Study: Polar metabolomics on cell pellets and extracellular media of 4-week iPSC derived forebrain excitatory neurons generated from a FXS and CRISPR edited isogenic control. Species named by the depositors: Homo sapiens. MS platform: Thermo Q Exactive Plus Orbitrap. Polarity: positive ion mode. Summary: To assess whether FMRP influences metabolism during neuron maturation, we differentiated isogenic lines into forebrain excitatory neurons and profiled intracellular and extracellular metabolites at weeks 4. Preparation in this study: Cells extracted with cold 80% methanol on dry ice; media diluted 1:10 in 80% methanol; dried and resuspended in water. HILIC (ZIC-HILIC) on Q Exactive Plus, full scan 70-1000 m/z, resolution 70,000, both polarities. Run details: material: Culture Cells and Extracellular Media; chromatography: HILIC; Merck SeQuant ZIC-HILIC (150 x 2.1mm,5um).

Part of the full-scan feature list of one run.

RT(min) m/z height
1.11 135.055 3.0e4
1.14 173.092 4.2e4
1.14 117.091 3.5e4
1.14 203.184 3.2e4
1.14 392.287 2.9e4
1.14 178.072 2.8e4
1.14 172.146 2.6e4
1.14 123.081 2.6e4
1.16 846.291 3.3e4
1.16 170.129 2.9e4
1.16 222.098 2.8e4
1.16 537.395 2.7e4
1.16 380.337 2.4e4
1.19 105.111 6.2e4
1.19 258.243 3.5e4
1.19 312.363 3.3e4
1.19 272.258 3.0e4
1.19 151.112 2.9e4
1.21 199.217 1.9e5
1.24 259.190 4.0e4
1.24 173.165 3.8e4
1.24 113.091 3.6e4
1.24 232.181 3.6e4
1.24 164.107 3.0e4
1.24 233.079 3.0e4
1.26 125.038 3.4e4
1.26 87.045 3.4e4
1.26 96.064 3.0e4
1.28 214.099 3.7e4
1.28 163.087 3.6e4
1.28 228.146 3.1e4
1.28 167.090 3.0e4
1.28 169.109 3.0e4
1.28 156.113 2.9e4
1.28 370.234 2.8e4
1.28 113.046 2.7e4
1.28 111.075 2.5e4
1.31 182.191 1.2e5
1.33 296.052 5.2e4
1.33 171.077 4.1e4
1.33 424.363 2.8e4
1.33 194.154 2.7e4
1.33 227.139 2.5e4
1.36 134.118 3.4e4
1.36 200.201 3.2e4
1.36 186.185 3.0e4
1.38 72.081 5.0e5
1.38 210.197 6.1e4
1.38 159.100 4.2e4
1.38 123.117 4.1e4
1.38 161.092 4.0e4
1.38 220.119 3.6e4
1.38 156.991 3.4e4
1.38 314.269 3.2e4
1.38 158.093 3.1e4
1.38 265.155 2.8e4
1.38 445.165 2.7e4
1.38 209.190 2.7e4
1.38 270.316 2.5e4
1.41 88.051 3.4e4
1.41 256.059 3.4e4
1.41 100.087 2.6e4
1.41 222.149 2.5e4
1.45 237.164 3.2e4
1.45 207.101 3.2e4
1.45 172.181 3.0e4
1.48 112.087 5.2e5
1.48 339.312 1.4e5
1.48 71.061 3.4e4
1.48 124.112 3.3e4
1.48 149.096 3.1e4
1.48 187.098 2.9e4
1.48 97.992 2.8e4
1.48 111.044 2.6e4
1.50 171.138 3.3e4
1.50 117.091 3.2e4
1.50 197.103 3.1e4
1.50 189.114 3.0e4
1.50 708.511 2.7e4
1.50 205.086 2.7e4
1.50 136.050 2.6e4
1.50 229.119 2.6e4
1.50 113.083 2.6e4
1.53 105.045 1.3e5
1.53 208.133 3.2e4
1.53 96.064 3.0e4
1.53 223.169 2.9e4
1.55 123.081 3.0e4
1.55 81.070 2.9e4
1.55 218.103 2.5e4
1.55 212.184 2.4e4
1.55 311.185 2.3e4
1.58 136.112 4.1e4
1.58 197.129 3.5e4
1.58 144.077 3.2e4
1.58 105.034 2.9e4
1.58 170.129 2.9e4
1.58 340.315 2.8e4
1.58 213.094 2.6e4
1.58 173.137 2.4e4
